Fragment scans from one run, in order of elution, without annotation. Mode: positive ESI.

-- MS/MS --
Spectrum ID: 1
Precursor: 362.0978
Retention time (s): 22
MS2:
191.0393; 100
279.0395; 60
200.0432; 51
261.0269; 28
219.0173; 23
182.0340; 23
145.0489; 19
201.0064; 16
321.0506; 16
189.0079; 16
161.0277; 15
97.0294; 15
272.0658; 15
85.0293; 14
263.0595; 13
170.9951; 12
152.0219; 12
177.0056; 11
158.9946; 11
163.0610; 10
347.0960; 9
127.0376; 9

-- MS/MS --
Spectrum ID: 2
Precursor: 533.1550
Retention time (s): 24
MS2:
362.0966; 100
272.0658; 41
353.0916; 40
191.0383; 33
263.0602; 24
281.0704; 22
200.0425; 17
321.0487; 13
344.0886; 11
279.0382; 11
363.0991; 10
182.0336; 9
381.0714; 4
261.0262; 4
242.0542; 3
332.0827; 3
354.0909; 3
273.0698; 3
209.0480; 2
127.0377; 2
251.0576; 2
219.0176; 2

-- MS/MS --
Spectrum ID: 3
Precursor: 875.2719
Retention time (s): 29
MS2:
362.0964; 100
533.1549; 13
363.0992; 10
365.1059; 6
353.0919; 4

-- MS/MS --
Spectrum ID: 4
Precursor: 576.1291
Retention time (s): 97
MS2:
254.0325; 100
415.0816; 78
236.0233; 60
397.0710; 43
210.0447; 38
218.0132; 35
192.0330; 25
272.0436; 25
416.0841; 22
327.1017; 21
105.0340; 20
345.1104; 18
228.0542; 17
398.0774; 15
255.0355; 13
371.0891; 12
510.0522; 11
180.0646; 10
309.0897; 8
346.1121; 8
453.0324; 6
237.0222; 6

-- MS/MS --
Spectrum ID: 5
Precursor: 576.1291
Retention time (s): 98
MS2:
254.0332; 100
415.0812; 64
236.0230; 48
397.0709; 43
218.0130; 34
210.0438; 32
327.1013; 32
272.0425; 21
192.0317; 20
105.0339; 20
416.0869; 20
345.1125; 14
255.0380; 14
228.0571; 14
174.0236; 13
398.0732; 13
371.0940; 11
353.0851; 9
328.1028; 8
180.0634; 8
471.0282; 7
237.0265; 6

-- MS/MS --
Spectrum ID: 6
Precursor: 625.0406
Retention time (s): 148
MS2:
622.0291; 100
623.0323; 19
540.0061; 11
477.9895; 4
558.0164; 4
475.9952; 2
393.9702; 2
455.9886; 2
413.9770; 2
415.9727; 1
541.0071; 1
331.9545; 1

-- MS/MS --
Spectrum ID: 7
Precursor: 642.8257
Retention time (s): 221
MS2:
302.1341; 100
602.0233; 23
155.0813; 13
303.1397; 12
640.2912; 8
205.0792; 7
70.0662; 7
284.1229; 7
127.0857; 6
623.0363; 6
528.2724; 6
148.0591; 6
399.2363; 5

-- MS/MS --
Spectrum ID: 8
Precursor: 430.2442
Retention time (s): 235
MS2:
216.1221; 100
159.0650; 33
123.1176; 22
115.0406; 16
430.2436; 11
217.1257; 9
102.0923; 9
160.0671; 6
99.0461; 6
176.0916; 5
242.1395; 5
81.0711; 4
84.0813; 2
243.1391; 2
124.1208; 2
158.9954; 2

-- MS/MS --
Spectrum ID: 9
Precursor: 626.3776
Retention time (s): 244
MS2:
623.0322; 100
624.0337; 27
541.0078; 10
622.0314; 4
559.0156; 4
478.9895; 3
540.0076; 3
542.0115; 3
413.9821; 2
476.9942; 2
230.1487; 2
456.9872; 2
394.9727; 2
129.1007; 2
414.9822; 2
329.2129; 2
331.9565; 1
455.9875; 1
393.9677; 1
477.9902; 1
501.7760; 1
558.0201; 1

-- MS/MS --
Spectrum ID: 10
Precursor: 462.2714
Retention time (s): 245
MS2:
233.1276; 100
136.0747; 90
405.7295; 72
261.1249; 50
434.2382; 47
239.1516; 43
406.2277; 43
437.2524; 31
235.1461; 30
86.0975; 22
321.1566; 21
70.0672; 21
451.2670; 19
263.1377; 18
419.2301; 17
402.2102; 15
275.1501; 15
349.1833; 14
236.1476; 14
403.2172; 13
295.1672; 12
157.1075; 12

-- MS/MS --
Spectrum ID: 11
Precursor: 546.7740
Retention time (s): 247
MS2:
188.0705; 100
205.0965; 34
183.1495; 22
189.0778; 21
159.0902; 21
129.1005; 19
146.0587; 17
529.2682; 15
211.1436; 11
415.2358; 10
184.1526; 9
318.1818; 9
70.0670; 9
416.2362; 8
185.0929; 8
446.2273; 7
316.1320; 7
132.0805; 6
319.1863; 6
428.2058; 6
384.1886; 6
84.0797; 6

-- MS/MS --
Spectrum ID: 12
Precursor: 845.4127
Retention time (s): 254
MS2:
845.4125; 100
183.1495; 99
415.2344; 80
211.1441; 61
416.2379; 32
268.1637; 27
184.1527; 26
743.3677; 21
205.0961; 19
318.1840; 18
743.8688; 15
188.0727; 14
622.0248; 12
212.1442; 10
677.8442; 10
159.0932; 9
355.1949; 9
686.8356; 9
744.3689; 8
484.2452; 8
687.8101; 8
814.3685; 8

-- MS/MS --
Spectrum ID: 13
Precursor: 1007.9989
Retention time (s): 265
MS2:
1008.0007; 100
415.2357; 42
211.1448; 22
183.1494; 22
325.1891; 13
416.2392; 11
212.1026; 11
422.2440; 8
905.9551; 8
546.2705; 8
318.1760; 6
905.4509; 6
205.0944; 6
535.3221; 6
951.9770; 5
507.3329; 5
950.9570; 5
800.3662; 4
845.4062; 4
951.4625; 4
547.2709; 4
622.0227; 4

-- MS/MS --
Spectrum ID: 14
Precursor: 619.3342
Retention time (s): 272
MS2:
540.0058; 100
477.9898; 39
558.0154; 37
475.9928; 22
455.9870; 17
393.9709; 17
413.9765; 14
415.9712; 11
331.9539; 9
541.0099; 9
351.9615; 8
219.1487; 8
289.9440; 7
120.0806; 6
457.9846; 4
353.9558; 4
247.1437; 4
373.9652; 4
291.9375; 4
395.9649; 4
478.9876; 4
559.0206; 3

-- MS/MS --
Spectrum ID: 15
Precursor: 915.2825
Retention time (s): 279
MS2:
300.1922; 100
211.1460; 29
183.1496; 29
157.1342; 26
185.1277; 22
301.1925; 14
284.1273; 9
413.2408; 9
86.0983; 7
203.1381; 7
298.2125; 6
401.2410; 5
824.4243; 4
158.1357; 4
860.4365; 4
746.8659; 4
880.4449; 4
383.2168; 4
186.1286; 4
710.6941; 3
302.1729; 3
185.1641; 3

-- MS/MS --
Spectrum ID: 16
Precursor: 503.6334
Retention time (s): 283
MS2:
136.0761; 100
193.0967; 21
249.1566; 10
334.1795; 10
253.1654; 9
243.1314; 9
119.0483; 7
194.1004; 7
215.1381; 6
371.1874; 6
86.0975; 6
221.0899; 6
277.1548; 6
258.1102; 5
250.1629; 5

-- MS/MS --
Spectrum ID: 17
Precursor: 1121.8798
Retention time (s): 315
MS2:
441.3078; 100
730.9500; 100
310.2130; 98
169.1323; 75
136.0761; 73
731.4565; 73
197.1282; 72
231.1715; 61
213.1599; 61
1094.6707; 58
744.0801; 58
258.1083; 54
421.1703; 53
1095.6752; 49
120.0798; 48
185.1650; 47
830.7984; 44
86.0977; 43
292.1284; 43
743.7475; 43
1008.5495; 42
1008.8752; 42

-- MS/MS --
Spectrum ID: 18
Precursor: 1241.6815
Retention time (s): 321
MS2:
441.3058; 100
730.9539; 93
1151.6938; 92
864.4481; 92
1131.5751; 81
864.9492; 74
649.3238; 68
734.3740; 66
807.9095; 66
920.9935; 62
1131.0692; 62
1152.6975; 60
921.4941; 57
734.8752; 56
649.8262; 54
731.4564; 54
722.8528; 52
1132.0736; 52
1094.6716; 50
261.1235; 49
1241.6772; 47
421.1709; 40

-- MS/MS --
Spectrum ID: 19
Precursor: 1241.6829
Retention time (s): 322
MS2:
441.3081; 100
864.9514; 74
730.9517; 67
1151.6954; 62
807.9052; 61
734.3712; 60
1131.0703; 57
1131.5721; 55
649.3218; 54
864.4484; 51
808.4120; 50
1152.6964; 49
921.4966; 44
920.9899; 43
722.8556; 41
143.1177; 41
779.3954; 40
261.1246; 40
731.4528; 39
231.1704; 38
1241.6866; 38
734.8802; 37

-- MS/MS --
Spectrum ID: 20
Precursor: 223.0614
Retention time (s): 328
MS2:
209.0116; 100
207.0320; 64
190.9993; 50
210.0106; 17
84.9598; 12
211.0131; 11

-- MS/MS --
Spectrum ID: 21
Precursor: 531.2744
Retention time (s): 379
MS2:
119.0856; 100
133.0646; 12
120.0890; 11
263.1275; 7
135.0796; 6
118.0854; 2
107.0865; 2
437.1930; 2
264.1321; 2
83.0493; 2
134.0679; 2
129.0536; 2
111.0445; 2
91.0564; 1
117.0696; 1
177.0905; 1

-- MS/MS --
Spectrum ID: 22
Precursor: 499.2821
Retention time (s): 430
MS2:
459.2490; 100
339.2890; 30
475.2158; 21
460.2530; 19
195.0016; 12
476.2222; 7
441.2411; 6
379.2759; 6
120.9662; 5
184.0732; 5
340.2901; 5
457.2018; 5
228.9781; 5
176.9956; 4
164.0090; 4
493.2195; 4
308.9410; 3
339.2223; 3
172.9488; 3

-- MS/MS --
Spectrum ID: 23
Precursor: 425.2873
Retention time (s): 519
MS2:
425.2877; 100
365.1037; 14

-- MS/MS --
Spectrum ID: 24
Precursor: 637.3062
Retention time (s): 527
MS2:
581.2431; 100
582.2485; 44
393.0847; 37
637.3055; 34
525.1796; 31
337.0261; 30
526.1838; 15
469.1159; 8
147.1139; 6
583.2383; 6
239.0419; 6
148.1155; 5
260.9860; 5
394.0941; 5

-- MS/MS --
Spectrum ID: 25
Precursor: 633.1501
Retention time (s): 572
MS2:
633.1501; 100
357.0663; 9
493.4236; 5
356.0721; 5
223.0623; 4
355.0730; 4
301.0581; 4
494.4347; 3
300.0676; 2
299.0619; 2
224.0642; 2
225.0627; 2
361.0276; 2
287.0078; 2
285.0076; 2
492.4789; 2
358.0704; 1
365.1064; 1
474.4679; 1
227.0379; 1
149.0442; 1
373.0990; 1

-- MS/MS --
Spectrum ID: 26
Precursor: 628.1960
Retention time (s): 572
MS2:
355.0713; 100
223.0636; 60
299.0615; 60
356.0705; 31
285.0103; 30
225.0416; 25
357.0693; 23
359.0302; 20
371.0990; 17
625.0358; 14
300.0637; 13
281.0512; 12
266.9965; 10
429.0939; 9
301.0608; 9
341.0209; 9
224.0693; 8
167.0590; 8
360.0318; 7
207.0330; 7
286.0090; 7
282.0488; 6

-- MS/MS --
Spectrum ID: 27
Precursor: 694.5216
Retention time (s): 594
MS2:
694.5233; 100
514.4556; 12
638.4546; 10
184.0723; 6
639.4595; 5
515.4603; 4
511.4896; 4
599.5056; 4
190.9050; 3

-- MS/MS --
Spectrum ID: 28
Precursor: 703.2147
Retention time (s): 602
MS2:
355.0710; 100
184.0727; 54
299.0599; 42
223.0634; 37
359.0284; 37
285.0092; 30
357.0681; 24
356.0718; 22
429.0899; 22
371.0988; 22
365.1056; 20
281.0518; 16
300.0622; 14
341.0202; 13
149.0444; 12
297.0832; 11
167.0566; 11
360.0278; 11
225.0430; 10
430.0938; 9
372.1037; 8
286.0126; 8

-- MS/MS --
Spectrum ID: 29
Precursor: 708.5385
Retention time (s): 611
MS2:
708.5406; 100
184.0723; 13
365.0981; 6
571.4735; 6
313.2713; 4

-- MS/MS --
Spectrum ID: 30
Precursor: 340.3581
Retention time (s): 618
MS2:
340.3584; 100
184.0750; 10
102.0934; 5
121.1000; 4

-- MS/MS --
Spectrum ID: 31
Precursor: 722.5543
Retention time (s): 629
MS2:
722.5547; 100
184.0750; 6
493.3473; 5
585.4896; 5

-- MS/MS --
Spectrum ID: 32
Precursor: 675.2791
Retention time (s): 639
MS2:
184.0733; 100
507.3662; 41
508.3691; 13
185.0761; 9
365.1078; 8
672.4883; 4

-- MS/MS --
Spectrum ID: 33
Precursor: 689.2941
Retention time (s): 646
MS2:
521.3822; 100
522.3848; 37
547.4720; 18
383.3147; 10
299.2202; 6
523.3882; 6
355.2832; 6
548.4749; 5
321.2019; 4
405.2950; 4
349.2355; 3
190.9011; 2
293.1719; 2
300.2292; 2
377.2669; 2
327.2551; 2
406.3027; 2
211.2042; 2
127.1117; 2
155.1430; 1
337.2770; 1
384.3064; 1

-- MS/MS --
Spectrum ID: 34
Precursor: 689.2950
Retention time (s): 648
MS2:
521.3816; 100
522.3854; 34
547.4744; 11
523.3876; 7
299.2227; 6
411.3481; 6
321.2043; 4
548.4778; 4
383.3182; 4
271.1914; 3
349.2339; 3
433.3289; 3
327.2536; 2
300.2260; 2
405.3014; 2
412.3479; 2
434.3335; 1
293.1730; 1
384.3148; 1
127.1159; 1
155.1424; 1
406.3027; 1

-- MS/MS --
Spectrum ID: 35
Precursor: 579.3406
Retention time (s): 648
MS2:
521.3820; 100
522.3841; 38
80.9491; 25
411.3453; 16
310.3110; 10
327.2543; 9
282.2827; 8
321.1997; 8
296.2618; 8
299.2198; 7
82.9465; 7
313.3116; 7
271.1861; 6
295.2733; 6
523.3911; 6

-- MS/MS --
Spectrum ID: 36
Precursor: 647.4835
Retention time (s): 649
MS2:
645.4707; 100
647.4845; 57
521.3837; 13
319.2238; 11
445.2914; 7
327.2506; 7
557.4186; 7
447.3029; 6
293.2072; 5
321.2381; 4
559.4304; 3
558.4114; 3
381.3039; 3
644.4552; 3
320.2281; 3
353.2709; 3
529.3887; 3
423.3002; 3
183.1779; 2
507.4045; 2

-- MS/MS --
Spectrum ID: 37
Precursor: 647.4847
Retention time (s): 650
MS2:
645.4702; 100
647.4824; 25
319.2246; 24
557.4175; 10
327.2521; 9
445.2928; 9
521.3811; 5
320.2301; 5
558.4139; 5
507.4034; 4
321.2411; 4
535.4381; 4
529.3843; 3
559.4189; 2
522.3930; 2
475.3479; 2
183.1770; 2
446.2888; 2
121.1029; 2
155.1415; 2
423.3123; 1
531.3893; 1

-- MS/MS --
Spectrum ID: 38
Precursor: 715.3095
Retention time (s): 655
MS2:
547.3974; 100
548.3996; 34
573.4875; 10
549.4023; 7
437.3622; 7
574.4877; 5
459.3461; 3
297.2074; 3
243.1612; 3
409.3362; 3
497.2788; 3
713.4929; 3
265.1404; 2
319.1874; 2
438.3739; 2
573.4103; 2
244.1621; 2
431.3066; 2
335.2225; 1
410.3294; 1
355.2893; 1
263.2383; 1

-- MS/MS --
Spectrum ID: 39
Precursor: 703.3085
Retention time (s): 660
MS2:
535.3989; 100
536.4003; 43
533.4179; 24
534.4171; 15
184.0761; 15
365.1062; 11
203.0544; 9
700.5145; 8
534.4960; 8
397.3370; 7
701.4943; 6
411.3522; 4

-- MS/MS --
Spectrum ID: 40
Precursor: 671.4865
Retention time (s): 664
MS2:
671.4869; 100
535.4007; 20
317.2050; 14
583.4326; 8
355.2854; 7
443.2799; 6
629.3788; 6
585.4473; 5
319.2281; 5
365.1000; 5
445.2975; 5
536.4005; 4
289.1808; 4
584.4190; 4
318.2041; 4

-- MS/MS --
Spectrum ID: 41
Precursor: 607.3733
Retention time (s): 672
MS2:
549.4126; 100
550.4171; 32
80.9489; 26
411.3449; 8
82.9456; 8
355.2844; 7
551.4219; 6
605.3936; 5
349.2326; 4
605.4753; 4

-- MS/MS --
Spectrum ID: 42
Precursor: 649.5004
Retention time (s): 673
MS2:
647.4860; 100
649.5012; 91
608.4211; 11
321.2401; 9
559.4361; 8
265.1779; 7
355.2840; 6
561.4451; 6
391.2437; 6
293.2054; 5
383.3177; 4
609.4201; 4
393.2596; 4
419.2787; 3
327.2526; 3
560.4426; 3
295.2204; 3
539.4736; 2
449.3238; 2
587.4634; 2
377.2679; 2
531.4089; 2

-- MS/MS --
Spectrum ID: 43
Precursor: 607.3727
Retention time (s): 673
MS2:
549.4135; 100
80.9488; 29
550.4154; 27
82.9461; 13
433.3307; 7
411.3456; 7
355.2872; 5
299.2233; 5
551.4207; 4
99.0818; 4
383.3161; 4
405.2995; 4
605.3813; 4
327.2582; 3
328.2610; 3
605.4281; 3

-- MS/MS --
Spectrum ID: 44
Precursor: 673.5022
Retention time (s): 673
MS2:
673.5009; 100
319.2237; 12
549.4130; 9
585.4500; 7
355.2842; 4
550.4173; 4
586.4545; 4
184.0745; 4
445.2927; 3
409.3336; 3
321.2397; 3
265.1750; 3
293.2054; 3
391.2466; 3
320.2284; 3
671.4885; 2
446.2999; 2
411.3471; 2
419.2688; 2
353.2730; 2
529.3859; 2
587.4598; 1

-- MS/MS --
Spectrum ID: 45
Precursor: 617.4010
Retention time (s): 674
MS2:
549.4136; 100
540.0084; 39
550.4168; 36
477.9903; 17
558.0115; 16
411.3505; 12
393.9711; 11
455.9864; 10
413.9718; 9
475.9902; 7
415.9734; 7
433.3342; 6
333.0695; 6
271.1894; 6
351.9611; 5
615.5828; 5
90.9751; 4
331.9520; 4
551.4277; 4
521.2267; 4
289.9461; 4
349.9640; 4

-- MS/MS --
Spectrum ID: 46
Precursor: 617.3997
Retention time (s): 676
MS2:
549.4128; 100
550.4142; 31
540.0057; 27
439.3777; 11
299.2207; 8
558.0184; 7
477.9833; 7
355.2825; 7
551.4169; 7
393.9743; 5
455.9912; 4
413.9756; 4
461.3601; 4
321.2042; 4
475.9929; 4
327.2506; 3
377.2664; 3
440.3849; 3
415.9714; 2
351.9630; 2
349.2367; 2
352.9460; 2

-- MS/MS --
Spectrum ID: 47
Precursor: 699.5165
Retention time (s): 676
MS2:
699.5187; 100
645.3680; 39
646.3715; 12
319.2270; 8
697.5049; 7
293.2101; 5
611.4615; 5
419.2890; 4
381.2963; 3
549.4200; 3
317.2118; 3

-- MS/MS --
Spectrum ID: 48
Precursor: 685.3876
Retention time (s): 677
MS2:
549.4127; 100
550.4194; 46
299.2158; 10
439.3796; 9
551.4211; 8
158.9645; 6
293.1719; 6
355.2846; 5
461.3521; 5
547.4719; 5
321.2094; 5

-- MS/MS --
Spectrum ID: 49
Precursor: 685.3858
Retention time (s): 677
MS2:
549.4146; 100
550.4185; 31
461.3542; 7
355.2834; 5
439.3752; 5
293.1721; 4

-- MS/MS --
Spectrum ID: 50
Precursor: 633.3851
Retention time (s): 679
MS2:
575.4282; 100
576.4321; 35
80.9485; 19
577.4307; 9
271.1941; 8
549.4233; 8
82.9461; 7
321.2395; 6
409.3263; 6
465.3992; 6
631.5629; 4

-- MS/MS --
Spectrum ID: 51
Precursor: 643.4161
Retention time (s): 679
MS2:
575.4276; 100
576.4327; 32
465.3948; 10
577.4355; 8
487.3710; 7
271.1896; 7
127.1118; 5
409.3295; 4
90.9769; 4
293.1685; 4
431.3083; 4
355.2857; 3
559.4282; 3
293.2030; 3
466.3934; 3
640.4177; 3

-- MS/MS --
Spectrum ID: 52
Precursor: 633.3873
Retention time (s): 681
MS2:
575.4280; 100
576.4314; 27
80.9495; 25
82.9466; 8
630.5643; 7
465.3980; 6
562.4453; 6
121.0982; 5
271.1911; 5
321.2414; 5

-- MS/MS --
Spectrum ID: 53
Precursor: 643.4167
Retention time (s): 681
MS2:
575.4288; 100
576.4335; 40
419.2745; 12
559.4302; 11
355.2865; 10
293.2140; 10
465.3878; 10
271.1899; 9
577.4355; 8
409.3335; 6
487.3783; 6
293.1817; 6

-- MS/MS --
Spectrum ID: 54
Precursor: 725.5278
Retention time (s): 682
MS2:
725.5325; 100
601.4434; 20
445.2939; 10
319.2231; 9
723.5165; 9
637.4785; 8
638.4825; 8
639.4977; 8
561.4553; 8
602.4445; 7
184.0768; 6
560.4931; 5
615.4993; 5
663.5215; 5

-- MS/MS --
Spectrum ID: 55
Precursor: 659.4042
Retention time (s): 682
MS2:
601.4445; 100
602.4468; 29
535.4329; 26
80.9493; 20
573.4478; 17
293.2094; 17
419.2755; 14
136.0615; 12
575.4289; 12
369.3040; 8
321.2395; 8
576.4318; 7

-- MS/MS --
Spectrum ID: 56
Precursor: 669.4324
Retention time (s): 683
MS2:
601.4436; 100
535.4348; 65
602.4460; 53
585.4450; 22
536.4338; 14
319.2179; 14
291.1891; 13
417.2601; 8
513.3917; 8
321.2060; 6
667.5481; 6
491.4158; 6

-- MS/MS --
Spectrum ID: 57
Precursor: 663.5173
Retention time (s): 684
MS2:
661.5037; 100
663.5172; 77
535.4310; 36
573.4536; 13
660.5258; 11
293.2039; 9
536.4363; 9
136.0616; 8
279.1963; 8
575.4622; 6
419.2724; 6
576.4675; 5
439.2064; 5
602.4418; 5
601.4508; 5
281.2111; 5
405.2619; 4
420.2797; 4
661.5840; 4
537.4437; 4
495.2556; 3

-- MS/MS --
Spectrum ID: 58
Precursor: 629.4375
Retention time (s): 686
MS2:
561.4498; 100
562.4544; 36
627.4579; 26
563.4307; 17
327.2532; 6
564.4305; 6
257.2181; 3

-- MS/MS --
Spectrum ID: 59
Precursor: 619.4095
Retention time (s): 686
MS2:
540.0068; 100
477.9875; 31
393.9713; 28
561.4514; 26
558.0175; 23
563.4347; 14
475.9941; 13
80.9497; 12
82.9454; 12
415.9722; 11
331.9531; 10
562.4539; 9
413.9737; 8
541.0142; 8
455.9872; 8
395.9655; 7
353.9553; 7
351.9597; 5
125.9927; 5
495.4367; 5
291.9378; 4
411.9818; 4

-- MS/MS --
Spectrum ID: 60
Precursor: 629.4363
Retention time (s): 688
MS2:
627.4605; 100
561.4493; 34
563.4314; 24
562.4525; 12
564.4289; 10
327.2531; 10
517.4232; 9
539.4111; 6
405.2967; 6
518.4244; 5
349.2373; 4
427.2805; 3
329.2632; 3

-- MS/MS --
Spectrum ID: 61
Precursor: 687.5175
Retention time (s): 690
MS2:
687.5152; 100
621.4717; 29
685.4376; 15
599.4642; 14
622.4780; 13
319.2251; 12
627.4603; 10
369.3031; 7
445.2887; 6
563.4298; 5
495.4442; 4
561.4459; 4
391.2781; 4
320.2291; 4
421.2907; 3
601.4827; 3
517.4368; 3
600.4637; 3
299.2243; 3

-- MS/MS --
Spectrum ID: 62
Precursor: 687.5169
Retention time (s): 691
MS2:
687.5183; 100
685.4383; 30
563.4366; 20
564.4290; 14
622.4655; 10
627.4675; 10
319.2274; 10
599.4684; 9
621.4752; 8
628.4703; 8
447.3106; 7
321.2406; 7
601.4767; 6
299.2151; 6
391.2766; 6

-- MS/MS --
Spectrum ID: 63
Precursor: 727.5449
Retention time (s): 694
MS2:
727.5441; 100
725.5322; 86
563.4288; 23
589.4460; 16
317.2087; 13
590.4461; 11
319.2275; 8
637.4899; 6
639.5000; 6
445.2980; 5
409.3332; 5
685.4363; 4
289.1800; 4
725.1591; 4
443.2715; 4

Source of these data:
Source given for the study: food metagenome
MS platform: maXis
Study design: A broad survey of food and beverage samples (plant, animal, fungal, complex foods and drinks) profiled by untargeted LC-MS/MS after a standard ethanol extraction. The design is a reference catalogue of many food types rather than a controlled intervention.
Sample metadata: material: beverage; extract: ethanol-water (9:1); setting: liquid; food category: beverage_nonalcoholic; method: C18 reverse phase UHPLC, ESI positive, Bruker maXis impact HD
Project: GFOP - Food - Beverage - Data set 1
